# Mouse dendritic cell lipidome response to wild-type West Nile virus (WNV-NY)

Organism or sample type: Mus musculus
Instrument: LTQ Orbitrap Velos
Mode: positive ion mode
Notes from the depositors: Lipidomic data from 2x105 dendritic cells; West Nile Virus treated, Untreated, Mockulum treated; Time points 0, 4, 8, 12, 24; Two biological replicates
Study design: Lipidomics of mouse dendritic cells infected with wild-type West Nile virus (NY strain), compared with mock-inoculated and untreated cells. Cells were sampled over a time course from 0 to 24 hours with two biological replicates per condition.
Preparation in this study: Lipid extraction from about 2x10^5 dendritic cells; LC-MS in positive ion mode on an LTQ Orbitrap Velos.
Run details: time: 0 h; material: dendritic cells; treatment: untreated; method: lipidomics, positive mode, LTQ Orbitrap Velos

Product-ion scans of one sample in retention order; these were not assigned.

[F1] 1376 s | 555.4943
> 538.4858 1.00
> 499.2122 0.43
> 278.3176 0.42
> 520.3593 0.22
> 537.6185 0.16
> 547.1580 0.14
> 261.2915 0.10
> 497.5923 0.10
> 502.8116 0.05
> 521.6020 0.05

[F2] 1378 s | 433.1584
> 433.1588 1.00
> 245.0000 0.27
> 147.1184 0.15
> 377.0954 0.14
> 321.0320 0.09
> 223.0542 0.04
> 279.1174 0.04
> 215.1452 0.03
> 189.1657 0.02
> 161.1341 0.02

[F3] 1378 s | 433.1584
> 377.0901 1.00
> 321.0453 0.39
> 279.0958 0.31
> 244.9864 0.13
> 215.1398 0.09
> 223.0391 0.09
> 415.3711 0.06
> 335.2784 0.06
> 377.7100 0.03

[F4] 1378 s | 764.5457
> 375.1760 1.00
> 319.1129 0.21
> 431.2391 0.15

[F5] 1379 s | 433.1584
> 377.0800 1.00
> 321.0035 0.39
> 279.0724 0.31
> 244.9522 0.15
> 223.0189 0.10
> 215.1736 0.10
> 335.1394 0.06
> 415.3083 0.05

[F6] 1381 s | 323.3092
> 278.3237 1.00
> 305.3192 0.97
> 267.2773 0.32
> 263.2059 0.15
> 291.2489 0.14
> 209.2393 0.14
> 177.1862 0.11
> 306.2974 0.08
> 295.2786 0.08
> 163.1672 0.07

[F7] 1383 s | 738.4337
> 261.2239 1.00
> 461.1896 0.76
> 278.2506 0.68
> 243.2132 0.60
> 433.1588 0.56
> 405.1260 0.47
> 377.0952 0.28
> 335.1807 0.25
> 95.0867 0.23
> 177.1662 0.19

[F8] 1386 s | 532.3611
> 431.2393 1.00
> 375.1762 0.97
> 487.3023 0.44
> 213.1271 0.12
> 191.1452 0.08
> 319.1124 0.03

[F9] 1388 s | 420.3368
> 171.1396 1.00
> 266.2592 0.09
> 374.2600 0.09

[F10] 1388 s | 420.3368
> 403.3486 1.00
> 171.1165 0.38
> 266.2416 0.08
> 374.3230 0.04

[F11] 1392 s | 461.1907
> 433.1685 1.00
> 405.1396 0.12
> 335.2176 0.11
> 433.8189 0.05
> 271.2377 0.04
> 279.1450 0.03

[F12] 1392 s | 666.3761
> 621.3173 1.00
> 509.1909 0.38
> 565.2545 0.15
> 335.1808 0.10
> 279.1175 0.08
> 271.2087 0.07
> 453.1281 0.06
> 433.1585 0.05
> 223.0545 0.03

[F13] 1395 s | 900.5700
> 623.3727 1.00
> 622.3848 0.76
> 621.3600 0.33
> 883.7318 0.09
> 844.5903 0.09
> 567.3998 0.08
> 566.5530 0.05
> 509.1438 0.04
> 601.5802 0.03
> 475.9013 0.03

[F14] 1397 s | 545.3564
> 486.2411 1.00
> 527.4689 0.69
> 528.3505 0.56
> 317.2229 0.34
> 500.5053 0.32
> 316.2805 0.30
> 537.0626 0.15
> 509.6125 0.14
> 486.9771 0.14
> 499.4424 0.11

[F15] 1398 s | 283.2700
> 283.2662 1.00
> 95.0866 0.12
> 109.1024 0.12
> 97.1023 0.06
> 123.1182 0.06
> 247.2447 0.05
> 149.1341 0.05
> 135.1182 0.04
> 137.1339 0.04
> 163.1500 0.04

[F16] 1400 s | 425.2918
> 407.2866 1.00
> 408.3334 0.40
> 353.3971 0.28
> 369.2692 0.14
> 379.3363 0.11
> 389.3650 0.10
> 335.2747 0.10
> 339.3495 0.08
> 397.3528 0.08
> 406.3742 0.08

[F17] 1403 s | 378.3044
> 322.0349 1.00
> 361.3093 0.92
> 361.2841 0.84
> 322.1205 0.47
> 360.2954 0.43
> 114.1291 0.34
> 318.2151 0.33
> 305.2527 0.33
> 257.2293 0.30
> 322.2784 0.29

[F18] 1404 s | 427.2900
> 427.2898 1.00
> 409.2784 0.42
> 381.2832 0.26
> 383.2987 0.20
> 391.2674 0.09
> 243.1771 0.08
> 171.1036 0.08
> 365.2880 0.05
> 363.2720 0.05
> 125.0975 0.05

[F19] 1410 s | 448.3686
> 171.1395 1.00
> 318.2424 0.05
> 149.0249 0.04
> 140.9694 0.04
> 303.7037 0.04
> 322.8780 0.03
> 245.2375 0.03
> 139.8670 0.03
> 110.9148 0.03

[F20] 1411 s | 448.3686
> 171.0630 1.00
> 403.3525 0.40
> 431.2845 0.20
> 430.3641 0.14
> 348.7031 0.14
> 429.3811 0.06
> 392.2435 0.05
> 393.1830 0.04
> 413.2711 0.03
> 402.3486 0.03

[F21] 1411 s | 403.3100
> 111.0816 1.00
> 284.2693 0.36
> 207.1767 0.27
> 357.2811 0.24
> 109.1023 0.16
> 95.0865 0.15
> 123.1181 0.13
> 283.2666 0.10
> 193.1599 0.09
> 385.3049 0.09

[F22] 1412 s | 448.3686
> 171.1306 1.00
> 403.2500 0.39
> 431.3977 0.18
> 430.4052 0.15
> 348.7437 0.12
> 393.1736 0.08
> 429.4578 0.06
> 392.1865 0.05
> 376.3334 0.04
> 412.4322 0.03

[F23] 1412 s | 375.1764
> 319.1127 1.00
> 375.1761 0.66
> 263.0498 0.41

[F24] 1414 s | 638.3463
> 582.2525 1.00
> 526.1893 0.26
> 581.2495 0.13
> 393.0912 0.09
> 525.1848 0.09
> 394.0941 0.08

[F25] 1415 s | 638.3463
> 582.2850 1.00
> 581.3558 0.18
> 621.2834 0.15
> 526.2062 0.03

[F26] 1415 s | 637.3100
> 581.2494 1.00
> 637.3125 0.36
> 525.1855 0.21
> 393.0906 0.06

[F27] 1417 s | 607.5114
> 589.4955 1.00
> 551.2791 0.87
> 294.3173 0.20
> 495.2433 0.20
> 336.3070 0.19
> 571.5557 0.16
> 595.7949 0.15
> 337.1662 0.14
> 279.1418 0.14
> 590.5498 0.14

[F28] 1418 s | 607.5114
> 589.4865 1.00
> 551.3735 0.89
> 294.2942 0.27
> 598.8066 0.25
> 590.4352 0.24
> 337.1811 0.22
> 571.5814 0.21
> 495.3500 0.17
> 336.1016 0.17
> 335.1920 0.16

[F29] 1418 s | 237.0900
> 195.0382 1.00
> 116.9692 0.68
> 237.0865 0.14
> 219.2131 0.11
> 134.9800 0.10

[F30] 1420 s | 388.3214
> 388.3221 1.00
> 119.0864 0.11
> 371.2994 0.08
> 332.1384 0.07
> 177.9026 0.04
> 218.7445 0.04
> 237.2203 0.04
> 361.6541 0.04
> 100.9388 0.03

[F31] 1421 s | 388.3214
> 371.2705 1.00
> 370.3375 0.29
> 343.3518 0.10
> 325.3276 0.10
> 332.2166 0.09
> 360.4222 0.07
> 311.3029 0.06
> 353.3749 0.05
> 352.3648 0.04
> 305.3308 0.04

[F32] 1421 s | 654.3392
> 259.1718 1.00
> 581.2471 0.33
> 598.2350 0.23
> 311.2986 0.21
> 509.1694 0.19
> 277.2155 0.16
> 328.9919 0.13
> 149.0587 0.13
> 561.0658 0.13
> 253.1896 0.12

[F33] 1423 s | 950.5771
> 621.3157 1.00
> 818.7253 0.80
> 932.7576 0.61
> 918.6693 0.34
> 841.6025 0.31
> 683.1807 0.30
> 695.6042 0.24
> 878.5480 0.20
> 578.2542 0.19
> 923.5924 0.18

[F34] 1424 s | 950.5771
> 818.6985 1.00
> 883.8779 0.52
> 894.5096 0.45
> 683.2864 0.45
> 905.6381 0.45
> 941.1178 0.42
> 917.3087 0.35
> 938.0499 0.30
> 928.2030 0.29
> 933.6982 0.28

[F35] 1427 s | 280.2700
> 280.2672 1.00
> 263.2407 0.37
> 245.2296 0.25
> 109.1024 0.06
> 95.0867 0.06
> 123.1182 0.05
> 165.1656 0.04
> 97.1023 0.04
> 128.1084 0.04
> 149.1343 0.03

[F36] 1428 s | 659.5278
> 172.1279 1.00
> 642.5538 0.89
> 641.5948 0.68
> 155.1268 0.47
> 601.4802 0.41
> 188.1051 0.35
> 552.4224 0.26
> 488.3416 0.24
> 615.1688 0.21
> 613.8840 0.20

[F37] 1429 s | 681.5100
> 455.1980 1.00
> 622.1232 0.65
> 623.5568 0.47
> 195.0111 0.30
> 605.5180 0.28
> 672.7819 0.26
> 283.2737 0.22
> 294.3330 0.19
> 669.8411 0.17
> 664.4608 0.17

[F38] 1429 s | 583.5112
> 297.1280 1.00
> 527.2000 0.62
> 241.0650 0.41
> 353.1909 0.27
> 165.0326 0.24
> 471.1368 0.23
> 455.1384 0.11
> 395.0969 0.08
> 175.0169 0.05
> 338.0323 0.04

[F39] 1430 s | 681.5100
> 455.1522 1.00
> 664.5672 0.66
> 622.4679 0.58
> 194.9557 0.51
> 625.3772 0.42
> 663.4943 0.37
> 623.6762 0.34
> 670.1387 0.28
> 294.1819 0.26
> 605.7022 0.25

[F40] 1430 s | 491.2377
> 439.3582 1.00
> 263.2399 0.76
> 456.3896 0.69
> 109.1022 0.60
> 212.1668 0.60
> 280.2659 0.59
> 245.2277 0.51
> 149.1339 0.49
> 474.3997 0.48
> 95.0857 0.41

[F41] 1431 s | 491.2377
> 473.4492 1.00
> 474.4413 0.61
> 435.1219 0.51
> 456.4070 0.30
> 455.3712 0.08
> 212.1940 0.08
> 439.4593 0.07
> 445.2849 0.07
> 419.3265 0.07
> 403.2531 0.06

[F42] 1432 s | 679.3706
> 662.5289 1.00
> 623.4404 0.68
> 220.2171 0.48
> 382.3054 0.48
> 619.4335 0.44
> 477.3866 0.43
> 661.6194 0.40
> 194.1258 0.33
> 633.6876 0.33
> 621.6804 0.32

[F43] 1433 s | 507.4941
> 254.2199 1.00
> 489.4048 0.14
> 490.2973 0.10
> 435.3816 0.05
> 431.4137 0.04
> 237.1734 0.04
> 219.2088 0.03

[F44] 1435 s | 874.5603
> 621.4062 1.00
> 857.7590 0.41
> 577.6085 0.27
> 575.7333 0.17
> 856.8278 0.17
> 603.7452 0.16
> 311.3200 0.11
> 601.6559 0.10
> 594.9963 0.09
> 839.7308 0.07

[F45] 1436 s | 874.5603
> 621.4222 1.00
> 857.7944 0.24
> 577.6046 0.21
> 575.5430 0.19
> 601.7421 0.15
> 811.9277 0.09
> 603.6794 0.09
> 723.1412 0.09
> 311.3864 0.07
> 839.1519 0.07

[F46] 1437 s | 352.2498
> 335.2979 1.00
> 317.2874 0.29
> 310.2089 0.22
> 95.0866 0.15
> 109.1023 0.14
> 292.1981 0.11
> 123.1182 0.10
> 299.2761 0.08
> 137.1339 0.08
> 251.2032 0.07

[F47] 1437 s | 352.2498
> 335.3032 1.00
> 334.3758 0.97
> 317.3282 0.12
> 310.3339 0.09
> 335.9577 0.05
> 280.3252 0.05
> 194.1764 0.04
> 293.2821 0.04
> 292.2288 0.04
> 193.0992 0.04

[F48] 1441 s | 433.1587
> 433.1590 1.00
> 245.0002 0.29
> 147.1185 0.18
> 377.0958 0.17
> 321.0322 0.11
> 223.0545 0.04
> 279.1176 0.04
> 215.1457 0.03
> 98.9853 0.03
> 189.1657 0.02

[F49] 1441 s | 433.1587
> 377.1016 1.00
> 321.0663 0.33
> 279.1241 0.26
> 244.9886 0.13
> 215.1491 0.09
> 335.1699 0.08
> 415.3680 0.08
> 223.0805 0.08
> 416.4161 0.05

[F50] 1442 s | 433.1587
> 377.0826 1.00
> 320.9869 0.33
> 279.0843 0.29
> 244.9602 0.12
> 215.0609 0.08
> 223.0040 0.08
> 335.2433 0.08
> 415.3022 0.08
> 416.3263 0.05

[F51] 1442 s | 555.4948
> 555.4954 1.00
> 538.4681 0.40
> 521.4415 0.33
> 499.2456 0.32
> 139.1246 0.28
> 503.4260 0.09
> 443.1806 0.08
> 520.4600 0.05
> 423.0020 0.04
> 540.7012 0.03

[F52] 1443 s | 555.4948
> 538.5294 1.00
> 499.3177 0.56
> 520.4855 0.22
> 537.3878 0.22
> 521.5792 0.17
> 278.2600 0.11
> 503.4896 0.05
> 497.4861 0.04
> 546.9280 0.03

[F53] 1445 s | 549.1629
> 116.9267 1.00
> 493.3477 0.13
> 531.4006 0.08
> 443.2955 0.07
> 491.5092 0.07
> 477.4498 0.05
> 433.1949 0.04

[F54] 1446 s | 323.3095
> 305.2386 1.00
> 278.2697 0.62
> 287.2681 0.16
> 306.1422 0.09
> 221.1957 0.07
> 251.2104 0.06
> 291.2613 0.05
> 235.2284 0.05
> 249.1944 0.04
> 295.3620 0.04

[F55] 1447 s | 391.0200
> 391.0152 1.00
> 117.0113 0.87
> 147.0222 0.39
> 245.0001 0.24
> 361.0040 0.12
> 165.0330 0.11
> 324.9672 0.07
> 306.9568 0.03
> 226.9891 0.03

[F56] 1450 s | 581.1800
> 117.0113 1.00
> 525.1855 0.37
> 118.0146 0.25
> 393.0906 0.19
> 551.1689 0.13
> 337.0271 0.11
> 119.0154 0.10
> 469.1229 0.07
> 435.1649 0.06
> 279.1176 0.04

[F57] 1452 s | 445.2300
> 239.0259 1.00
> 225.0464 0.36
> 337.2037 0.30
> 427.3705 0.15
> 175.0625 0.14
> 109.0356 0.09
> 281.1458 0.08
> 429.1671 0.07
> 155.0034 0.06
> 161.0749 0.05

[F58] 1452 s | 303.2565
> 257.2286 1.00
> 121.1026 0.87
> 285.2244 0.86
> 95.0866 0.77
> 109.1024 0.72
> 135.1180 0.60
> 177.1650 0.51
> 123.1178 0.47
> 195.1765 0.46
> 201.1669 0.41

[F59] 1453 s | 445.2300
> 445.2284 1.00
> 239.0017 0.92
> 224.9966 0.32
> 337.1453 0.30
> 427.3114 0.15
> 175.0061 0.11
> 429.0865 0.09
> 281.0751 0.07
> 108.9786 0.07
> 154.9706 0.04

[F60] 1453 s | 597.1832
> 345.0534 1.00
> 391.0148 0.82
> 117.0112 0.56
> 361.0035 0.33
> 433.1583 0.33
> 297.0317 0.27
> 377.0951 0.22
> 244.9999 0.18
> 541.1207 0.13
> 181.0278 0.13

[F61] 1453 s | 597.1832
> 391.0009 1.00
> 541.1175 0.79
> 345.0273 0.21
> 433.1375 0.11
> 360.9790 0.05
> 567.1273 0.05
> 540.4799 0.04

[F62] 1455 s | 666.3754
> 621.3168 1.00
> 509.1905 0.39
> 565.2538 0.16
> 335.1806 0.11
> 279.1173 0.08
> 271.2087 0.07
> 453.1273 0.06
> 433.1582 0.05
> 223.0542 0.03

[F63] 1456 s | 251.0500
> 233.2273 1.00
> 175.0408 0.26
> 195.0851 0.12
> 135.1311 0.10
> 137.0582 0.09
> 179.2202 0.09
> 117.1083 0.09
> 193.1518 0.08
> 152.9640 0.07
> 149.1919 0.06

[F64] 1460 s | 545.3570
> 486.3528 1.00
> 527.4749 0.73
> 500.3416 0.47
> 482.4215 0.41
> 509.9838 0.41
> 489.2812 0.37
> 473.4030 0.28
> 536.7734 0.27
> 487.4233 0.26
> 528.4079 0.26

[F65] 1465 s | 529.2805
> 511.2698 1.00
> 529.2805 0.49
> 455.2065 0.49
> 473.2175 0.41
> 161.0646 0.23
> 355.1529 0.11
> 513.2488 0.08
> 231.0806 0.07
> 373.1637 0.07
> 109.0328 0.06

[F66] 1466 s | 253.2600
> 95.0866 1.00
> 109.1024 0.70
> 97.1022 0.37
> 123.1182 0.29
> 137.1337 0.09
> 187.9327 0.07
> 91.9391 0.06
> 169.1032 0.05
> 139.0583 0.05

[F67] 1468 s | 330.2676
> 102.0925 1.00
> 120.1028 0.36
> 285.2453 0.34
> 98.9854 0.34

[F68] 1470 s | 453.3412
> 407.3491 1.00
> 435.3040 0.89
> 397.0702 0.68
> 409.3915 0.21
> 223.0229 0.18
> 151.0676 0.10
> 255.2334 0.07
> 175.1127 0.07
> 408.3712 0.06
> 398.0525 0.06

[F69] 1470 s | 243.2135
> 173.1107 1.00
> 187.1217 0.76
> 159.1016 0.63
> 201.1433 0.43
> 161.1186 0.43
> 215.1389 0.42
> 131.0505 0.41
> 145.1135 0.36
> 147.1247 0.31
> 135.1223 0.18

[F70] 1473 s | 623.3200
> 567.2596 1.00
> 434.1469 0.63
> 417.0667 0.39
> 433.1337 0.38
> 511.1958 0.38
> 566.2894 0.34
> 510.2285 0.27
> 435.1613 0.18
> 336.1618 0.10
> 272.1877 0.09

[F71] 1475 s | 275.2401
> 257.2150 1.00
> 177.1289 0.40
> 201.1243 0.14
> 191.1017 0.13
> 163.1292 0.13
> 193.1548 0.12
> 95.0756 0.12
> 151.0917 0.12
> 187.0591 0.10
> 175.1087 0.09

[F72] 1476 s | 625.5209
> 607.6184 1.00
> 569.3278 0.48
> 419.1804 0.25
> 418.3551 0.20
> 589.6818 0.18
> 608.3929 0.18
> 484.5064 0.16
> 507.5125 0.15
> 593.2935 0.14
> 467.4315 0.14

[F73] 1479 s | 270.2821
> 158.1163 1.00
> 238.2360 0.18
> 252.2329 0.17
> 253.2712 0.09
> 220.2108 0.07
> 237.2554 0.05
> 214.2249 0.03
> 234.2558 0.03
> 251.2495 0.03

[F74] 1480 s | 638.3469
> 582.2520 1.00
> 526.1888 0.29
> 581.2487 0.14
> 393.0907 0.09
> 525.1855 0.07
> 394.0935 0.07
> 337.0263 0.04

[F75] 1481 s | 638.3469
> 582.2634 1.00
> 581.2850 0.15
> 621.3036 0.12
> 526.2102 0.03

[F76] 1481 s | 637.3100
> 581.2492 1.00
> 637.3121 0.31
> 525.1857 0.20
> 393.0905 0.07

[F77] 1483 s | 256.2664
> 238.1944 1.00
> 201.1805 0.61
> 239.1894 0.51
> 220.2316 0.50
> 202.1820 0.41
> 183.2105 0.11
> 164.1643 0.09
> 184.2182 0.08
> 237.2990 0.06
> 109.0889 0.04

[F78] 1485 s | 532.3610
> 431.2387 1.00
> 375.1758 0.98
> 487.3018 0.42
> 532.3600 0.08
> 514.2714 0.04

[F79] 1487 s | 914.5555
> 637.4520 1.00
> 896.5557 0.72
> 278.2939 0.54
> 897.7050 0.39
> 879.5912 0.39
> 835.3657 0.33
> 756.6566 0.28
> 884.2361 0.27
> 686.4489 0.22
> 723.1282 0.18

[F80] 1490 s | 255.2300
> 201.1723 1.00
> 238.2395 0.48
> 237.2284 0.34
> 220.2440 0.27
> 219.2310 0.17
> 183.1553 0.17
> 181.1937 0.06
> 163.1547 0.05
> 199.2126 0.04

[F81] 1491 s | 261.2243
> 243.2258 1.00
> 163.1705 0.17
> 149.1360 0.13
> 173.1407 0.07
> 135.0716 0.07
> 161.1459 0.07
> 121.0908 0.06
> 233.2683 0.05
> 187.1482 0.05
> 147.1738 0.05

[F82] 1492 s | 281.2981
> 264.2318 1.00
> 246.2073 0.35
> 263.2289 0.21
> 245.2883 0.05
> 264.8380 0.04

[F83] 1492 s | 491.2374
> 435.1737 1.00
> 491.2372 0.70
> 271.1485 0.39
> 165.0325 0.06
> 379.1115 0.06
> 215.0850 0.05
> 417.1622 0.04

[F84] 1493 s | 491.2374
> 435.1672 1.00
> 428.3528 0.15
> 473.3147 0.10
> 446.3897 0.07
> 474.4152 0.04

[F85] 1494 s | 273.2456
> 255.2102 1.00
> 217.2272 0.45
> 201.1243 0.35
> 245.2710 0.22
> 147.1157 0.16
> 189.2281 0.15
> 229.1390 0.14
> 199.1254 0.14
> 241.0966 0.14
> 231.2216 0.11

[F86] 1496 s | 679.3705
> 194.1586 1.00
> 578.2754 0.98
> 661.5040 0.60
> 623.3054 0.54
> 621.5178 0.50
> 220.1173 0.49
> 662.1969 0.42
> 632.6741 0.37
> 597.4974 0.36
> 633.7137 0.29

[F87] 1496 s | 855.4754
> 273.0916 1.00
> 508.1532 0.97
> 163.1135 0.48
> 614.1962 0.37
> 219.1767 0.23
> 107.0504 0.19
> 402.1102 0.17
> 452.0888 0.05

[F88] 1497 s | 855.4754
> 726.2119 1.00
> 670.1714 0.75
> 614.1793 0.18
> 726.9928 0.05

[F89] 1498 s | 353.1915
> 281.2317 1.00
> 335.3245 0.42
> 263.2211 0.30
> 336.2983 0.23
> 83.0726 0.15
> 299.2332 0.11
> 297.1191 0.06
> 158.9772 0.06
> 245.2137 0.05
> 211.1300 0.05

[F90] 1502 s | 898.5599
> 261.2238 1.00
> 509.1892 0.76
> 621.3148 0.39
> 243.2132 0.38
> 898.5593 0.36
> 278.2508 0.30
> 565.2524 0.27
> 335.1808 0.27
> 95.0865 0.25
> 163.1498 0.21

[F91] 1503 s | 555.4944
> 555.4946 1.00
> 538.4678 0.31
> 521.4402 0.29
> 503.4281 0.08
> 520.4554 0.05
> 499.2444 0.04
> 409.3521 0.03
> 423.3647 0.02
> 426.3740 0.02
> 440.3937 0.01

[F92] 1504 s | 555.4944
> 538.5192 1.00
> 520.5209 0.25
> 521.4756 0.24
> 499.3016 0.10
> 503.4880 0.07
> 537.5677 0.04
> 278.3381 0.04
> 539.5101 0.03

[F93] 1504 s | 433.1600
> 433.1591 1.00
> 171.1512 0.64
> 154.1244 0.37
> 245.0002 0.09
> 416.3574 0.09
> 377.0959 0.08
> 147.1185 0.04
> 321.0323 0.04
> 398.3458 0.03

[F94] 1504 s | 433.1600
> 416.3496 1.00
> 171.0710 0.39
> 377.0755 0.38
> 398.3484 0.31
> 320.9879 0.13
> 154.0842 0.13
> 279.0995 0.10
> 415.5036 0.09
> 399.3713 0.07
> 244.9780 0.06

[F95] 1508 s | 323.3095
> 109.1025 1.00
> 95.0866 0.84
> 123.1181 0.76
> 97.1022 0.57
> 121.1025 0.57
> 111.1182 0.51
> 305.2870 0.46
> 135.1180 0.44
> 177.1653 0.42
> 149.1342 0.39

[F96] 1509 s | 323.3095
> 278.2678 1.00
> 305.2979 0.97
> 287.3543 0.37
> 177.1670 0.16
> 267.1489 0.12
> 123.1617 0.09
> 277.3062 0.08
> 306.3321 0.07
> 193.2311 0.07
> 121.1162 0.06

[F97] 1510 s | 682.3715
> 581.2488 1.00
> 637.3116 0.59
> 650.2442 0.14
> 525.1861 0.13
> 393.0887 0.04
> 245.1249 0.04

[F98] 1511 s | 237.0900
> 116.9692 1.00
> 195.0381 0.82
> 134.9799 0.13
> 152.9906 0.03

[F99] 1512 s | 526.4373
> 339.3040 1.00
> 170.1556 0.72
> 470.1254 0.37
> 340.3073 0.36
> 133.0872 0.13
> 171.1591 0.10
> 469.1224 0.09
> 239.0493 0.07
> 240.0526 0.06
> 327.2044 0.05

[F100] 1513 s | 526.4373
> 327.1796 1.00
> 509.4167 0.60
> 339.2668 0.38
> 508.5835 0.17
> 507.5282 0.16
> 470.1447 0.14
> 340.2704 0.10
> 471.1257 0.03
> 469.1748 0.03

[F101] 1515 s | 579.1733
> 579.1732 1.00
> 391.0148 0.64
> 117.0112 0.26
> 147.1183 0.24
> 523.1105 0.19
> 327.0426 0.14
> 279.0211 0.10
> 309.0320 0.10
> 163.0173 0.08
> 549.1625 0.08

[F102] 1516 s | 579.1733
> 523.1208 1.00
> 390.9784 0.67
> 549.1262 0.65
> 467.0190 0.37
> 326.9997 0.10
> 335.0925 0.08
> 372.9800 0.08
> 433.1232 0.08
> 309.0878 0.08
> 279.0370 0.07

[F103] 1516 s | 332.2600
> 302.2488 1.00
> 332.2628 0.20

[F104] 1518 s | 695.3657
> 639.3231 1.00
> 677.4637 0.53
> 622.3658 0.43
> 219.1798 0.42
> 637.6454 0.38
> 678.4007 0.32
> 650.5305 0.25
> 621.3172 0.24
> 311.3310 0.24
> 581.1111 0.20

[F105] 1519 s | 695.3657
> 677.5620 1.00
> 622.3846 0.99
> 639.3234 0.83
> 663.4727 0.44
> 678.3459 0.29
> 219.1785 0.28
> 635.3832 0.28
> 637.4855 0.28
> 247.2169 0.20
> 619.9085 0.19

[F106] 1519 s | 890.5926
> 270.2818 1.00
> 621.3145 0.26
> 283.2658 0.15
> 509.1832 0.07
> 486.7313 0.05
> 513.9393 0.05
> 90.0247 0.05
> 157.0890 0.04
> 609.4007 0.04
> 546.5336 0.04

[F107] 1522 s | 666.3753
> 621.3162 1.00
> 509.1900 0.37
> 565.2534 0.16
> 335.1801 0.11
> 279.1171 0.09
> 453.1272 0.07
> 271.2081 0.06
> 433.1581 0.05
> 223.0540 0.03

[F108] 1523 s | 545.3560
> 489.2207 1.00
> 266.2509 0.16
> 528.4735 0.08
> 205.9881 0.07
> 342.1694 0.07
> 402.8456 0.07
> 469.3224 0.06
> 328.8737 0.06

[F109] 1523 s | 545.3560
> 489.2859 1.00
> 528.5236 0.21
> 527.3741 0.17
> 473.4955 0.05
> 488.1703 0.05
> 485.5328 0.03
> 266.1970 0.03
> 353.2585 0.03
> 482.5134 0.03

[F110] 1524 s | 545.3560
> 489.2256 1.00
> 528.5740 0.15
> 527.4188 0.13
> 473.3879 0.05
> 486.2395 0.03
> 482.4245 0.03

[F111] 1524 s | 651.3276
> 219.1766 1.00
> 595.2651 0.81
> 163.1134 0.37
> 539.2021 0.17
> 651.3286 0.09
> 377.0954 0.07
> 433.1588 0.05

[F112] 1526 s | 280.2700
> 280.2668 1.00
> 263.2401 0.53
> 245.2292 0.38
> 95.0866 0.10
> 109.1024 0.10
> 123.1181 0.07
> 128.1084 0.06
> 165.1655 0.06
> 149.1341 0.06
> 114.0926 0.05

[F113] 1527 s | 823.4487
> 219.1762 1.00
> 163.1130 0.22
> 283.2659 0.18
> 107.0503 0.15
> 284.2692 0.12
> 133.0871 0.07
> 525.1759 0.04
> 397.9395 0.03
> 539.1776 0.03
> 184.0751 0.03

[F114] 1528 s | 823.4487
> 694.2104 1.00
> 638.1591 0.56
> 219.0926 0.23
> 582.1537 0.16
> 544.1821 0.04
> 694.9252 0.03
> 750.2166 0.03
> 283.2961 0.03

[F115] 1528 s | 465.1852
> 213.0545 1.00
> 259.0160 0.96
> 195.0438 0.30
> 117.0113 0.10
> 113.0010 0.10
> 165.0330 0.08
> 147.0221 0.07
> 409.1221 0.07
> 447.1741 0.06
> 465.1855 0.06

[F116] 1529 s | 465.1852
> 259.0109 1.00
> 409.1460 0.35
> 213.0248 0.25
> 447.3601 0.03

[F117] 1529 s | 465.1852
> 258.9609 1.00
> 409.0976 0.36
> 213.0265 0.27
> 447.2965 0.04

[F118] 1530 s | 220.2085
> 202.2294 1.00
> 150.1394 0.85
> 203.1802 0.73
> 122.1468 0.69
> 124.0504 0.35
> 107.0829 0.29
> 140.9912 0.27
> 146.0906 0.25
> 161.0668 0.22
> 172.2156 0.16
